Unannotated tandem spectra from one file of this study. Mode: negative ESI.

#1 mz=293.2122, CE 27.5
DOMINANT (over 60%): 293.212. MINOR (5 to 25%): 185.118. TRACE (up to 5%): 57.033, 59.012, 89.023, 97.065, 113.096, 123.080, 125.096, 141.127, 149.097, 156.138, 157.142, 197.118, 220.146, 221.154, 236.105, 249.222.

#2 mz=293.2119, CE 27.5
DOMINANT (over 60%): 293.212. MINOR (5 to 25%): 195.138, 223.134, 275.201. TRACE (up to 5%): 59.012, 69.033, 71.012, 111.080, 113.096, 167.106, 179.143, 196.143, 205.123, 205.159, 224.139, 228.136, 256.132, 265.217.

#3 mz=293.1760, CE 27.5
DOMINANT (over 60%): 221.154, 236.105. MAJOR (25 to 60%): 220.146. MINOR (5 to 25%): 71.013, 177.091, 192.115, 205.123, 222.158, 293.176. TRACE (up to 5%): 218.094, 237.109.

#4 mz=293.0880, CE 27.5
DOMINANT (over 60%): 59.013, 71.013, 89.023. MAJOR (25 to 60%): 125.023. MINOR (5 to 25%): 69.033, 72.992, 73.028, 81.033, 83.013, 85.028, 97.028, 99.008, 101.023, 113.023, 115.039, 131.034, 233.066, 293.087.

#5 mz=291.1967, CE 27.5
DOMINANT (over 60%): 291.197. MINOR (5 to 25%): 57.033, 125.096. TRACE (up to 5%): 59.012, 67.017, 69.033, 83.049, 109.065, 121.101, 127.075, 151.112, 153.092, 163.112, 165.092, 179.143, 181.122, 247.206, 273.187.

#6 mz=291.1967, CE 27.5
DOMINANT (over 60%): 291.197. MAJOR (25 to 60%): 73.028. TRACE (up to 5%): 99.007.

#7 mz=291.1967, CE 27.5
DOMINANT (over 60%): 291.197. MINOR (5 to 25%): 111.081, 195.138. TRACE (up to 5%): 57.033, 59.013, 83.049, 93.033, 95.049, 112.084, 113.096, 137.097, 149.096, 167.107, 169.123, 177.128, 179.107, 247.207, 273.186.

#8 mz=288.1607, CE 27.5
DOMINANT (over 60%): 288.161. MAJOR (25 to 60%): 134.024, 136.039. MINOR (5 to 25%): 135.032. TRACE (up to 5%): 81.033, 92.049, 93.033, 108.044, 109.028, 137.023, 137.043, 148.039, 149.047, 176.035.

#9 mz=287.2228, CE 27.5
DOMINANT (over 60%): 287.223. TRACE (up to 5%): 69.953, 99.080, 129.091, 141.128, 155.143, 239.202, 241.216, 269.212, 285.206.

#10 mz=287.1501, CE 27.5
DOMINANT (over 60%): 169.123. MINOR (5 to 25%): 151.112, 195.102, 213.113, 287.150. TRACE (up to 5%): 59.012, 97.065, 170.126.

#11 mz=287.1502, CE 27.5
DOMINANT (over 60%): 169.123. MINOR (5 to 25%): 151.112, 195.102, 213.113, 287.150. TRACE (up to 5%): 59.012, 97.065, 170.126, 183.138, 227.129, 245.140.

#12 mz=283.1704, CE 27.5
DOMINANT (over 60%): 107.049, 163.112, 283.170. TRACE (up to 5%): 108.053, 164.116.

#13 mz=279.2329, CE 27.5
DOMINANT (over 60%): 279.233. TRACE (up to 5%): 59.013, 261.222.

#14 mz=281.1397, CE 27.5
DOMINANT (over 60%): 239.129. MAJOR (25 to 60%): 137.096. MINOR (5 to 25%): 57.033, 59.013, 119.086, 177.128, 221.118, 240.132, 281.141. TRACE (up to 5%): 121.064, 161.096.

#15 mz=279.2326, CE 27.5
DOMINANT (over 60%): 279.233. TRACE (up to 5%): 59.012, 96.959.

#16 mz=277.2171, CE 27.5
DOMINANT (over 60%): 277.217. TRACE (up to 5%): 59.013, 71.013, 233.228, 259.206.

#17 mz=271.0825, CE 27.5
DOMINANT (over 60%): 174.016. MAJOR (25 to 60%): 108.021, 142.997. MINOR (5 to 25%): 59.012, 71.013, 72.992, 87.044, 99.008, 109.029, 112.987, 125.023, 125.060, 127.075, 137.060, 153.055, 155.071, 159.102, 193.050.

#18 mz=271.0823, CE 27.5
DOMINANT (over 60%): 109.028. TRACE (up to 5%): 110.032.

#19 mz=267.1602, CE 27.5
DOMINANT (over 60%): 267.160. MAJOR (25 to 60%): 179.107. MINOR (5 to 25%): 59.012, 69.033, 71.012, 153.091, 249.149. TRACE (up to 5%): 57.033, 73.028, 83.049, 85.028, 89.023, 95.049, 99.044, 101.023, 113.023, 135.117, 161.044.

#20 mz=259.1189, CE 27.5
DOMINANT (over 60%): 155.107, 217.108. MAJOR (25 to 60%): 171.102, 199.097. MINOR (5 to 25%): 59.013, 137.096, 156.110, 259.118. TRACE (up to 5%): 78.958, 200.101, 215.129, 218.111.

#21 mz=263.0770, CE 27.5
DOMINANT (over 60%): 59.013. MINOR (5 to 25%): 142.997. TRACE (up to 5%): 71.013, 73.028, 85.028, 99.008, 101.023, 137.023.

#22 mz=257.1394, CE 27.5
DOMINANT (over 60%): 125.096, 181.123, 225.113. MAJOR (25 to 60%): 207.102, 257.139. MINOR (5 to 25%): 57.033, 69.033, 71.049, 97.028, 97.065, 99.008, 123.080, 153.091, 163.112, 226.117. TRACE (up to 5%): 59.013, 126.099, 182.126.

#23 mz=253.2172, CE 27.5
DOMINANT (over 60%): 253.217. MAJOR (25 to 60%): 59.012, 101.023. MINOR (5 to 25%): 51.968, 71.012, 81.940, 89.023.

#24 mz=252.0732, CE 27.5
DOMINANT (over 60%): 79.956. MAJOR (25 to 60%): 252.073. MINOR (5 to 25%): 59.013, 71.013, 89.023, 101.023, 188.111. TRACE (up to 5%): 113.023, 161.045.

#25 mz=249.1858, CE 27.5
DOMINANT (over 60%): 249.186. TRACE (up to 5%): 59.013, 70.997, 71.013, 83.049, 129.019, 205.014, 205.160, 205.195, 231.175, 247.171.

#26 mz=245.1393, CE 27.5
DOMINANT (over 60%): 203.128. MAJOR (25 to 60%): 59.013. MINOR (5 to 25%): 157.123, 185.118, 204.132. TRACE (up to 5%): 127.112, 155.107, 245.139.

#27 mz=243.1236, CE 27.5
DOMINANT (over 60%): 125.096. MAJOR (25 to 60%): 167.107, 243.123. MINOR (5 to 25%): 57.033, 97.065, 110.024, 123.080, 126.099, 139.112, 183.102. TRACE (up to 5%): 61.987, 67.017, 73.028, 83.049, 111.007, 199.133, 211.098, 225.113.

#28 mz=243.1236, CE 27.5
DOMINANT (over 60%): 225.113, 243.124. MAJOR (25 to 60%): 207.102. MINOR (5 to 25%): 99.008, 181.123, 199.133. TRACE (up to 5%): 59.012, 71.049, 97.028, 110.024, 125.096, 142.026, 163.112, 171.102, 197.118, 200.137, 208.105, 226.116.

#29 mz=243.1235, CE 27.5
DOMINANT (over 60%): 225.113, 243.124. MAJOR (25 to 60%): 99.008, 181.123, 199.133, 207.102. MINOR (5 to 25%): 97.028, 125.096, 163.112, 226.116. TRACE (up to 5%): 59.012, 71.049, 97.065, 110.023, 142.026, 155.143, 182.126, 208.105.

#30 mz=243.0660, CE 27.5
DOMINANT (over 60%): 135.008, 152.011. MAJOR (25 to 60%): 69.033, 108.021, 125.023. MINOR (5 to 25%): 97.028, 107.013, 123.008, 137.024, 197.060, 243.066. TRACE (up to 5%): 79.018, 95.013, 109.030, 110.024, 121.029, 136.011, 153.014.

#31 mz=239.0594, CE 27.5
DOMINANT (over 60%): 223.028. MINOR (5 to 25%): 59.013, 74.989, 91.021, 149.008, 179.055, 224.028. TRACE (up to 5%): 93.000, 206.997.

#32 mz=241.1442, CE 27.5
DOMINANT (over 60%): 165.128. MINOR (5 to 25%): 97.065, 111.080, 166.131, 197.154, 209.118, 222.988. TRACE (up to 5%): 57.033, 83.049, 163.112, 198.157, 204.977, 241.144.

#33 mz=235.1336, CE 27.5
DOMINANT (over 60%): 163.112, 235.134. MAJOR (25 to 60%): 217.123. MINOR (5 to 25%): 85.028, 137.096, 147.080, 164.115, 201.092. TRACE (up to 5%): 57.033, 59.013, 121.065, 121.101, 173.096, 175.113, 202.098, 218.126.

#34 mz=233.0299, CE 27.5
DOMINANT (over 60%): 59.012. MAJOR (25 to 60%): 71.013. MINOR (5 to 25%): 57.033, 85.028, 93.033, 99.008, 101.023, 104.034, 111.008, 129.018, 173.045, 224.051. TRACE (up to 5%): 111.044.

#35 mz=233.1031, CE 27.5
DOMINANT (over 60%): 149.009, 217.072, 233.103. MINOR (5 to 25%): 59.012, 74.989, 134.993, 150.008, 218.073. TRACE (up to 5%): 93.000, 136.972, 159.084, 161.063.

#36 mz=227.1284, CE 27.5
DOMINANT (over 60%): 151.112. MINOR (5 to 25%): 97.065, 152.115, 195.102, 227.129. TRACE (up to 5%): 57.033, 69.033, 81.033, 83.049, 95.049, 133.101, 149.096, 183.138.

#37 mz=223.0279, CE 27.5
DOMINANT (over 60%): 223.028. MINOR (5 to 25%): 74.989, 93.000, 149.009, 206.996. TRACE (up to 5%): 59.012, 59.966, 61.987, 69.887, 75.961, 75.989, 150.009, 150.988, 151.039, 166.063, 193.014, 195.138, 207.996.

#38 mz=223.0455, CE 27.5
DOMINANT (over 60%): 85.028, 205.035, 223.045. MAJOR (25 to 60%): 111.008, 125.024, 129.018. MINOR (5 to 25%): 57.033, 59.012, 71.013, 72.992, 78.958, 83.013, 87.008, 99.008, 101.023, 147.029, 193.013, 208.037.

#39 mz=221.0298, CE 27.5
DOMINANT (over 60%): 72.992. MAJOR (25 to 60%): 133.013. MINOR (5 to 25%): 59.012, 60.992, 75.008, 89.023, 105.018, 115.003. TRACE (up to 5%): 87.008, 101.924.

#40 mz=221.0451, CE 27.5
DOMINANT (over 60%): 133.065. MINOR (5 to 25%): 55.018, 59.013, 131.049, 134.068, 159.044, 221.045. TRACE (up to 5%): 119.050, 177.055, 203.035.

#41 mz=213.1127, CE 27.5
DOMINANT (over 60%): 169.123. MINOR (5 to 25%): 151.112, 170.126, 213.113. TRACE (up to 5%): 183.138, 195.139.

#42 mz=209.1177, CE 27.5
DOMINANT (over 60%): 59.013, 121.028. MAJOR (25 to 60%): 209.118. MINOR (5 to 25%): 122.031, 124.039, 165.128. TRACE (up to 5%): 57.033, 61.987, 83.049, 93.034, 94.029, 97.065, 109.065, 165.055, 179.034, 183.067, 194.021, 194.058.

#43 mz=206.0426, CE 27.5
DOMINANT (over 60%): 130.998, 145.013. MAJOR (25 to 60%): 59.012, 71.013, 72.992, 87.008, 206.043. MINOR (5 to 25%): 68.997, 72.016, 75.007, 99.008, 100.987, 112.987, 115.002, 116.006, 129.018, 144.006, 157.013.

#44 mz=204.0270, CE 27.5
DOMINANT (over 60%): 59.013, 71.013, 115.003. MAJOR (25 to 60%): 72.992, 75.007, 87.008, 99.008. MINOR (5 to 25%): 68.997, 100.987, 105.018, 111.008, 117.018, 124.987, 127.003, 129.018, 142.998, 145.013, 154.998.

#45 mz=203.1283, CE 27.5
DOMINANT (over 60%): 203.128. MAJOR (25 to 60%): 157.123. MINOR (5 to 25%): 127.112, 155.107. TRACE (up to 5%): 59.012, 65.997, 158.126, 159.044, 176.045, 185.117, 201.112.

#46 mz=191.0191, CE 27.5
DOMINANT (over 60%): 111.008. MAJOR (25 to 60%): 85.028, 87.008. MINOR (5 to 25%): 57.033, 191.019. TRACE (up to 5%): 67.018, 112.011, 129.018.

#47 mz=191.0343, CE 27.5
DOMINANT (over 60%): 121.028. MINOR (5 to 25%): 85.028, 87.007, 111.008, 122.032, 147.044, 191.035. TRACE (up to 5%): 93.033, 119.049.

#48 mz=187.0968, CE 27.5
DOMINANT (over 60%): 125.096. MAJOR (25 to 60%): 59.013, 145.086, 187.097. MINOR (5 to 25%): 97.065, 99.080, 123.080, 126.099. TRACE (up to 5%): 57.033, 127.075, 143.107, 160.051, 169.086.

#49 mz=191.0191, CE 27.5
DOMINANT (over 60%): 111.008. MAJOR (25 to 60%): 87.007. MINOR (5 to 25%): 85.028, 129.018, 191.019. TRACE (up to 5%): 57.033, 112.011, 173.009.

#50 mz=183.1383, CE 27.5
DOMINANT (over 60%): 183.138. TRACE (up to 5%): 59.012, 67.017, 68.997, 69.033, 93.033, 95.013, 111.008, 112.040, 121.065, 124.016, 139.002, 139.076, 140.071, 143.049, 156.056, 157.051, 168.006.

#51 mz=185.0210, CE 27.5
DOMINANT (over 60%): 78.958, 110.984. MINOR (5 to 25%): 152.995, 185.021. TRACE (up to 5%): 141.091.

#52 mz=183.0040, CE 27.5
DOMINANT (over 60%): 183.004. MINOR (5 to 25%): 95.013, 123.008, 153.006. TRACE (up to 5%): 59.012, 65.013, 67.018, 68.997, 69.033, 97.028, 111.008, 124.011, 125.011, 139.003, 156.056, 157.051, 165.019, 168.006.

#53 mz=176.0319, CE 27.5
DOMINANT (over 60%): 87.008. MAJOR (25 to 60%): 71.012, 162.031. MINOR (5 to 25%): 59.013, 72.992, 75.008, 85.028, 89.023, 99.008, 115.003, 117.018, 129.019, 130.998, 133.028, 133.065, 145.013, 176.033. TRACE (up to 5%): 60.016.

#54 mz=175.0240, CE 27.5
DOMINANT (over 60%): 87.007, 115.003. MAJOR (25 to 60%): 59.013, 71.013. MINOR (5 to 25%): 175.024. TRACE (up to 5%): 72.992, 73.028, 85.028, 88.011, 112.987, 116.006.

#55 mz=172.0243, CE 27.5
DOMINANT (over 60%): 93.033. MAJOR (25 to 60%): 67.018, 71.013, 87.007, 110.024, 111.008. MINOR (5 to 25%): 66.034, 72.992, 73.028, 83.013, 83.049, 85.028, 99.008, 111.044, 112.003, 124.987, 142.998, 172.024.

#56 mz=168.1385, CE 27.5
DOMINANT (over 60%): 58.028. MINOR (5 to 25%): 125.023, 168.138. TRACE (up to 5%): 97.028.

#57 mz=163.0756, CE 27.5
DOMINANT (over 60%): 148.052. MINOR (5 to 25%): 119.049, 149.055. TRACE (up to 5%): 147.044, 163.075.

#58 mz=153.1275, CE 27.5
DOMINANT (over 60%): 109.028. MAJOR (25 to 60%): 153.128. MINOR (5 to 25%): 81.033, 97.065, 108.021, 110.000, 110.031, 125.023, 137.995. TRACE (up to 5%): 65.002, 68.997, 69.033, 82.029, 83.013, 99.080, 109.064, 123.044, 124.987.

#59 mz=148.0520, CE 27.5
DOMINANT (over 60%): 148.052. MAJOR (25 to 60%): 121.028. MINOR (5 to 25%): 119.049. TRACE (up to 5%): 65.013, 65.997, 91.054, 91.083, 93.034, 106.040.

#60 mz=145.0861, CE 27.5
DOMINANT (over 60%): 99.080. MAJOR (25 to 60%): 145.086. MINOR (5 to 25%): 100.084. TRACE (up to 5%): 118.040, 119.024.

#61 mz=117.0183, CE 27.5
DOMINANT (over 60%): 73.028. MINOR (5 to 25%): 99.008, 117.018. TRACE (up to 5%): 71.013, 74.032.

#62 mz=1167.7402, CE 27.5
DOMINANT (over 60%): 309.207, 327.218, 855.511. MAJOR (25 to 60%): 171.102, 291.197, 545.296. MINOR (5 to 25%): 85.028, 101.023, 211.133, 229.144, 235.082, 253.093, 310.210, 311.223, 563.307, 856.514. TRACE (up to 5%): 247.206, 328.220.

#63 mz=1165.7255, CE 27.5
DOMINANT (over 60%): 309.207. MAJOR (25 to 60%): 291.197, 327.217. MINOR (5 to 25%): 171.102, 197.118, 211.133, 253.093, 310.210, 545.295, 563.307, 855.510. TRACE (up to 5%): 165.128, 229.144, 235.082, 247.207, 292.200, 293.212, 619.421.

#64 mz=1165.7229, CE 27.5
DOMINANT (over 60%): 309.207. MAJOR (25 to 60%): 291.197, 327.217. MINOR (5 to 25%): 171.102, 197.118, 211.133, 253.093, 310.210. TRACE (up to 5%): 165.128, 181.122, 209.118, 247.206, 292.200, 293.212, 307.192, 545.297, 563.307, 855.509.

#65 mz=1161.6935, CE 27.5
DOMINANT (over 60%): 209.118, 307.191, 309.207, 835.485. MAJOR (25 to 60%): 197.118, 253.092, 289.181, 291.197, 325.202, 543.281. MINOR (5 to 25%): 153.091, 163.112, 171.102, 185.118, 245.191, 327.218, 836.487, 853.495.

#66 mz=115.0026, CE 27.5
DOMINANT (over 60%): 71.013. MINOR (5 to 25%): 59.013, 87.007, 115.003. TRACE (up to 5%): 69.968, 72.016, 72.992.

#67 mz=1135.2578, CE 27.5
DOMINANT (over 60%): 283.025, 541.099. MINOR (5 to 25%): 227.034, 255.030, 284.028, 301.035, 331.046, 403.067, 542.103. TRACE (up to 5%): 93.033, 137.023, 211.039, 271.025, 273.040, 285.040, 313.034, 325.035, 421.076.

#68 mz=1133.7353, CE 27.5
DOMINANT (over 60%): 295.228, 309.207. MAJOR (25 to 60%): 291.197. MINOR (5 to 25%): 195.138, 197.118, 211.133, 253.093, 277.217, 293.212, 296.231, 310.210, 545.297. TRACE (up to 5%): 101.023, 111.080, 247.206, 292.200, 325.202, 527.286.

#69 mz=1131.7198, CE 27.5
DOMINANT (over 60%): 309.207. MAJOR (25 to 60%): 291.197, 837.500. MINOR (5 to 25%): 113.096, 197.118, 253.093, 293.212, 310.211, 545.297. TRACE (up to 5%): 101.023, 165.128, 171.102, 195.139, 211.133, 235.082, 247.207, 527.287, 838.504.

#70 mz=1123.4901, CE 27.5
DOMINANT (over 60%): 245.043, 481.257. MAJOR (25 to 60%): 78.958, 152.995, 253.217. MINOR (5 to 25%): 171.006, 482.260, 1123.490. TRACE (up to 5%): 96.968, 227.033.

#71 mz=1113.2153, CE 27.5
DOMINANT (over 60%): 283.025. MAJOR (25 to 60%): 541.099, 571.109. MINOR (5 to 25%): 227.035, 255.030, 284.028, 301.035, 325.035, 331.046, 403.067. TRACE (up to 5%): 183.044, 211.039, 271.025, 273.040, 421.079, 451.068, 542.101, 572.112.

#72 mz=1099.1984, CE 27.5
DOMINANT (over 60%): 283.025, 299.020, 557.094. MAJOR (25 to 60%): 403.067, 419.062, 541.099. MINOR (5 to 25%): 109.028, 227.035, 255.030, 271.025, 274.012, 284.029, 298.010, 301.035, 331.048, 421.078, 542.103, 558.095.

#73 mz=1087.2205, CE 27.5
DOMINANT (over 60%): 301.035, 477.067. MAJOR (25 to 60%): 151.003. MINOR (5 to 25%): 107.013, 121.028, 178.998, 255.030, 300.027, 302.039, 478.071, 609.145. TRACE (up to 5%): 109.028, 163.003, 169.013, 245.046, 271.025, 273.041, 283.025.

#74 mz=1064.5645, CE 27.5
DOMINANT (over 60%): 309.207. MAJOR (25 to 60%): 291.197, 310.211. MINOR (5 to 25%): 79.956, 111.007, 116.927, 121.028, 165.127, 171.101, 207.051, 209.118, 211.132, 292.200, 293.211, 311.222, 327.216, 985.458. TRACE (up to 5%): 382.698.

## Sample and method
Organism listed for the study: Bombax ceiba
Instrument: Q Exactive
Dataset: Reference metabolome of Bombax ceiba, several tissues, redundant spectra removed
